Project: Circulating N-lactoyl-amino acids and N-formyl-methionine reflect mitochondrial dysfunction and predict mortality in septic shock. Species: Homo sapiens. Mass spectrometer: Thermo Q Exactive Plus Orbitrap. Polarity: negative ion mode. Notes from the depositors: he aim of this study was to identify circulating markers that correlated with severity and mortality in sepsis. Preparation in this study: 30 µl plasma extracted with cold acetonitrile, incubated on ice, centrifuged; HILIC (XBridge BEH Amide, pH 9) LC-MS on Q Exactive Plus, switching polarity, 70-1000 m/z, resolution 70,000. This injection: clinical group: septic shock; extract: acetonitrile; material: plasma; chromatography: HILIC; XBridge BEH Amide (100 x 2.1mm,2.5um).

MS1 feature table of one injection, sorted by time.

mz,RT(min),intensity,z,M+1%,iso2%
192.067,2.55,8.4e5,-,-,-
344.157,2.55,6.3e5,2,36,-
213.086,2.55,6.2e5,2,29,-
254.623,2.55,5.6e5,-,-,-
371.644,2.55,5.5e5,-,-,-
469.227,2.55,5.3e5,1,31,-
172.958,2.55,5.0e5,-,-,-
333.137,2.55,4.0e5,2,58,-
528.074,2.55,3.8e5,-,-,-
471.243,2.55,3.6e5,-,-,-
255.631,2.55,3.6e5,-,-,-
427.180,2.55,3.4e5,-,-,-
329.161,2.55,3.1e5,-,-,-
163.018,2.55,2.5e5,-,-,-
327.154,2.55,2.5e5,2,45,-
614.357,2.55,2.0e5,-,-,-
150.018,2.55,2.0e5,-,-,-
499.726,2.55,2.0e5,2,76,-
157.051,2.55,1.7e5,-,-,-
509.240,2.55,1.7e5,-,-,-
581.242,2.55,1.6e5,-,-,-
194.906,2.55,1.4e5,-,-,-
182.028,2.55,1.3e5,-,-,-
530.071,2.55,1.2e5,-,-,-
329.606,2.55,1.1e5,-,-,-
116.929,2.57,1.0e6,-,-,-
358.173,2.57,9.4e5,2,51,-
336.160,2.57,8.8e5,2,37,-
528.149,2.57,8.6e5,1,24,-
301.103,2.57,8.2e5,2,44,-
285.208,2.57,7.5e5,1,25,-
341.124,2.57,6.0e5,-,-,-
275.104,2.57,5.5e5,1,24,-
410.083,2.57,5.3e5,1,27,-
511.219,2.57,5.2e5,1,26,-
653.391,2.57,5.2e5,1,38,-
209.046,2.57,5.2e5,-,-,-
655.407,2.57,5.0e5,-,-,-
411.144,2.57,4.9e5,-,-,-
286.604,2.57,4.6e5,2,37,-
258.044,2.57,4.1e5,-,-,-
119.017,2.57,4.0e5,-,-,-
263.078,2.57,3.5e5,-,-,-
229.081,2.57,3.4e5,-,-,-
181.992,2.57,3.3e5,-,-,-
283.109,2.57,3.2e5,-,-,-
140.986,2.57,2.9e5,-,-,-
268.029,2.57,2.8e5,-,-,-
195.066,2.57,2.8e5,-,-,-
335.152,2.57,2.7e5,-,-,-
288.961,2.57,2.6e5,-,-,-
517.244,2.57,2.5e5,-,-,-
357.184,2.57,2.5e5,-,-,-
261.579,2.57,2.4e5,-,-,-
334.163,2.57,2.4e5,-,-,-
596.287,2.57,2.3e5,-,-,-
343.213,2.57,2.2e5,-,-,-
199.098,2.57,2.2e5,-,-,-
297.615,2.57,2.2e5,-,-,-
351.165,2.57,2.1e5,-,-,-
201.113,2.57,2.0e5,-,-,-
247.082,2.57,1.9e5,-,-,-
72.282,2.57,1.9e5,-,-,-
309.208,2.57,1.8e5,-,-,-
158.950,2.57,1.8e5,-,-,-
288.085,2.57,1.7e5,-,-,-
231.099,2.57,1.6e5,-,-,-
395.208,2.57,1.5e5,-,-,-
175.985,2.57,1.4e5,-,-,-
232.059,2.57,1.3e5,-,-,-
136.007,2.57,1.3e5,-,-,-
72.219,2.57,1.3e5,-,-,-
262.621,2.57,1.3e5,-,-,-
553.248,2.57,1.1e5,-,-,-
179.035,2.57,1.0e5,-,-,-
308.617,2.57,1.0e5,-,-,-
173.046,2.57,8.9e4,-,-,-
512.269,2.59,7.8e5,-,-,-
245.104,2.59,7.6e5,-,-,-
226.055,2.59,7.6e5,1,14,-
72.157,2.59,7.3e5,-,-,-
453.177,2.59,6.5e5,1,24,-
218.031,2.59,6.3e5,-,-,-
337.055,2.59,6.0e5,-,-,-
319.140,2.59,5.9e5,-,-,-
283.191,2.59,4.9e5,-,-,-
565.248,2.59,4.8e5,1,21,-
358.087,2.59,4.2e5,-,-,-
498.064,2.59,4.0e5,1,29,-
193.035,2.59,3.5e5,-,-,-
315.042,2.59,3.5e5,-,-,-
103.015,2.59,3.4e5,-,-,-
512.079,2.59,3.3e5,-,-,-
189.113,2.59,3.2e5,-,-,-
317.640,2.59,3.2e5,-,-,-
315.072,2.59,3.0e5,-,-,-
214.094,2.59,2.9e5,-,-,-
172.098,2.59,2.8e5,-,-,-
514.778,2.59,2.7e5,-,-,-
279.614,2.59,2.6e5,-,-,-
88.004,2.59,2.5e5,-,-,-
348.178,2.59,2.5e5,-,-,-
350.176,2.59,2.5e5,-,-,-
184.000,2.59,2.4e5,-,-,-
96.960,2.59,2.3e5,-,-,-
128.573,2.59,2.3e5,-,-,-
461.186,2.59,2.1e5,-,-,-
319.191,2.59,2.0e5,-,-,-
553.198,2.59,1.9e5,-,-,-
294.602,2.59,1.9e5,-,-,-
513.890,2.59,1.8e5,-,-,-
161.082,2.59,1.7e5,-,-,-
305.161,2.59,1.7e5,-,-,-
507.224,2.59,1.6e5,-,-,-
593.370,2.59,1.5e5,-,-,-
167.066,2.59,1.3e5,-,-,-
236.971,2.59,1.3e5,-,-,-
465.322,2.59,1.2e5,-,-,-
514.077,2.59,1.2e5,-,-,-
181.087,2.59,1.1e5,-,-,-
253.108,2.59,1.0e5,-,-,-
202.109,2.61,9.1e5,1,13,-
89.025,2.61,8.6e5,-,-,-
175.025,2.61,8.1e5,-,-,-
317.124,2.61,5.1e5,-,-,-
343.140,2.61,4.9e5,-,-,-
295.028,2.61,4.1e5,-,-,-
166.051,2.61,4.0e5,-,-,-
589.339,2.61,3.9e5,1,48,-
314.098,2.61,3.5e5,-,-,-
343.149,2.61,3.5e5,2,57,-
79.957,2.61,3.4e5,-,-,-
342.142,2.61,3.3e5,-,-,-
295.609,2.61,3.2e5,-,-,-
343.995,2.61,2.3e5,-,-,-
736.298,2.61,2.3e5,-,-,-
390.095,2.61,2.2e5,-,-,-
170.082,2.61,2.1e5,-,-,-
108.022,2.61,2.0e5,-,-,-
595.386,2.61,2.0e5,-,-,-
112.004,2.61,2.0e5,-,-,-
247.544,2.61,1.9e5,-,-,-
208.062,2.61,1.9e5,-,-,-
505.033,2.61,1.8e5,-,-,-
656.771,2.61,1.8e5,2,101,-
115.945,2.61,1.7e5,-,-,-
265.145,2.61,1.7e5,-,-,-
469.172,2.61,1.7e5,-,-,-
221.084,2.61,1.6e5,-,-,-
367.178,2.61,1.6e5,-,-,-
269.140,2.61,1.5e5,-,-,-
497.276,2.61,1.4e5,-,-,-
212.012,2.61,1.4e5,-,-,-
117.929,2.61,1.3e5,-,-,-
100.988,2.61,1.3e5,-,-,-
200.987,2.61,1.3e5,-,-,-
159.066,2.61,1.2e5,-,-,-
429.177,2.61,1.0e5,-,-,-
288.782,2.63,1.0e6,2,33,-
379.151,2.63,8.6e5,-,-,-
71.014,2.63,6.8e5,-,-,-
116.050,2.63,5.7e5,-,-,-
127.999,2.63,5.6e5,-,-,-
201.104,2.63,5.4e5,-,-,-
180.034,2.63,5.3e5,-,-,-
327.097,2.63,5.2e5,-,-,-
87.036,2.63,5.1e5,-,-,-
399.148,2.63,4.3e5,-,-,-
387.658,2.63,4.1e5,-,-,-
143.035,2.63,4.1e5,-,-,-
232.976,2.63,4.0e5,-,-,-
341.081,2.63,4.0e5,-,-,-
572.327,2.63,3.9e5,1,38,-
288.462,2.63,3.8e5,-,-,-
514.671,2.63,3.6e5,-,-,-
86.982,2.63,2.8e5,-,-,-
296.110,2.63,2.7e5,-,-,-
510.254,2.63,2.7e5,-,-,-
230.049,2.63,2.5e5,-,-,-
377.197,2.63,2.5e5,-,-,-
468.167,2.63,2.4e5,-,-,-
669.386,2.63,2.4e5,-,-,-
92.023,2.63,2.2e5,-,-,-
757.273,2.63,2.2e5,-,-,-
219.124,2.63,2.1e5,-,-,-
383.129,2.63,2.1e5,-,-,-
717.353,2.63,2.0e5,-,-,-
535.222,2.63,1.9e5,-,-,-
343.167,2.63,1.8e5,-,-,-
737.934,2.63,1.7e5,2,138,-
417.159,2.63,1.7e5,-,-,-
139.007,2.63,1.6e5,-,-,-
656.410,2.63,1.6e5,-,-,-
106.059,2.63,1.4e5,-,-,-
636.327,2.63,1.3e5,-,-,-
530.310,2.63,1.3e5,-,-,-
448.623,2.63,1.3e5,-,-,-
225.077,2.63,1.3e5,-,-,-
87.018,2.63,1.2e5,-,-,-
455.135,2.63,1.2e5,-,-,-
